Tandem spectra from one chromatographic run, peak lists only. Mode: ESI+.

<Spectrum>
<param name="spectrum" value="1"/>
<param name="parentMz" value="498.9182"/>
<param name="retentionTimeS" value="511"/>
<mass_to_charge>226.9502 497.4022 362.9249 294.9343 496.3289 430.9089 397.1573 497.3105 373.0676 367.0695 383.2205 497.2691 388.8383 158.9583 496.8255 452.8455 367.4165 227.9527</mass_to_charge>
<int>1000 404 390 343 308 294 288 288 281 260 260 240 233 219 178 130 110 62</int>
</Spectrum>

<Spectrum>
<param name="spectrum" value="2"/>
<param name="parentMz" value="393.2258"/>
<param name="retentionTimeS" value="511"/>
<mass_to_charge>226.9457 391.2118 195.1216 391.2748 353.2792 210.9797 266.9641 391.1173</mass_to_charge>
<int>1000 918 816 816 796 735 592 551</int>
</Spectrum>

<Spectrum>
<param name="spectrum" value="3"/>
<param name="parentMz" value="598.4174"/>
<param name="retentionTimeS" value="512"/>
<mass_to_charge>595.3868 226.9519 596.3928 405.8571 327.2752 595.9015 302.9329 325.1620 345.2141 562.3478 330.2299 329.2416 375.1961 378.9053 216.9229 361.1127 596.4748 267.1723</mass_to_charge>
<int>1000 386 290 273 261 261 256 256 256 256 250 239 239 227 222 222 222 216</int>
</Spectrum>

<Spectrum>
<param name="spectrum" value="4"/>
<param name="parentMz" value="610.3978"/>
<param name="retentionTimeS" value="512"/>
<mass_to_charge>576.3856 576.8848 577.3776 135.0042 226.9445 472.9049 268.9706 406.9562 607.3953 266.9987 336.9240 540.8890 430.0917 283.2730 541.8149 355.0806 270.9789 587.3785</mass_to_charge>
<int>1000 648 481 457 414 376 327 327 327 321 321 321 296 290 278 265 259 259</int>
</Spectrum>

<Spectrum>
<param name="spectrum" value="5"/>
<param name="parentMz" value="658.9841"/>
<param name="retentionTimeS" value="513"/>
<mass_to_charge>657.3607 329.2376 656.1849 625.8842 626.7955 576.3871 509.4475 621.3972 191.0463 656.3898 603.4025 655.4408 332.9547 655.4598 299.0975 620.4105 592.8114 622.8563</mass_to_charge>
<int>1000 699 624 602 591 548 527 527 505 505 484 484 473 473 452 441 430 430</int>
</Spectrum>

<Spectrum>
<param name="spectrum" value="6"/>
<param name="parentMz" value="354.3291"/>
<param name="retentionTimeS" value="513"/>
<mass_to_charge>331.2998 295.2835 313.2935 127.0537 314.3012 350.3050 333.3143 252.2722 332.3305 129.0667 296.2858 332.2979 334.3104 354.3244 113.0750 294.8593 334.2522 330.4000</mass_to_charge>
<int>1000 491 229 220 220 210 201 196 196 192 187 187 164 164 145 131 126 122</int>
</Spectrum>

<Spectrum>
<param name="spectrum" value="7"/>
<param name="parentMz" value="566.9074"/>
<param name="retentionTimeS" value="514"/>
<mass_to_charge>226.9519 362.9250 364.8924 369.1580 294.9618 295.9605 158.9609 294.9345 431.9218 501.9794 430.2115 564.2928 532.3580 366.0107 533.3585 527.0815 363.9352 430.9004</mass_to_charge>
<int>1000 636 179 166 149 149 146 146 146 146 139 139 129 126 126 106 103 99</int>
</Spectrum>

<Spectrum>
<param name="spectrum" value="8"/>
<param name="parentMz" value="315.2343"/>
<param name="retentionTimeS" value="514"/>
<mass_to_charge>313.2115 213.0862 225.1913 213.1066</mass_to_charge>
<int>1000 845 569 414</int>
</Spectrum>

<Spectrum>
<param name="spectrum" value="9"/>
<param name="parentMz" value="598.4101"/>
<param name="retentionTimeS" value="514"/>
<mass_to_charge>596.3881 430.9164 595.3881 226.9518 360.2171 532.3618 554.8704 463.3221 362.9300 529.3086 573.3387 381.2950 437.8597 550.8049 563.3723 572.3957 498.8947 227.9498</mass_to_charge>
<int>1000 926 565 519 500 482 454 417 408 408 408 389 389 333 324 324 315 306</int>
</Spectrum>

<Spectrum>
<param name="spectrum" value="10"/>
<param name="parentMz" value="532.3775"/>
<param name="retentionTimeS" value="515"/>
<mass_to_charge>226.9533 530.3755 530.5906 486.8876 257.1050 268.9606 513.2897 529.3705 522.3772 395.0069 430.9212 449.2154 529.3147 218.9172 394.0149 444.8947 464.8948 530.2750</mass_to_charge>
<int>1000 522 496 478 461 426 409 391 383 374 374 374 374 357 357 348 339 339</int>
</Spectrum>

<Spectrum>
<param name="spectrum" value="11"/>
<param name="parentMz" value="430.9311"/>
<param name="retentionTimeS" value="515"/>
<mass_to_charge>226.9506 294.9460 158.9666 227.0762 429.3390 404.2230 429.2144 429.3031 428.1912 249.1623 259.0742 389.2307 295.0162</mass_to_charge>
<int>1000 264 258 166 163 142 142 142 139 136 136 122 102</int>
</Spectrum>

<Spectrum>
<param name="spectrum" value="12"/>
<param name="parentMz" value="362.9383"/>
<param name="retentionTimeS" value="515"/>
<mass_to_charge>226.9500 158.9633 221.1278 342.2993 227.9556 317.9791 361.1529 269.2805 234.1254 361.2674 204.1769 230.2294</mass_to_charge>
<int>1000 578 357 299 292 292 292 279 273 260 143 45</int>
</Spectrum>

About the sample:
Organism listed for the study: Homo sapiens
MS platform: maXis
Study: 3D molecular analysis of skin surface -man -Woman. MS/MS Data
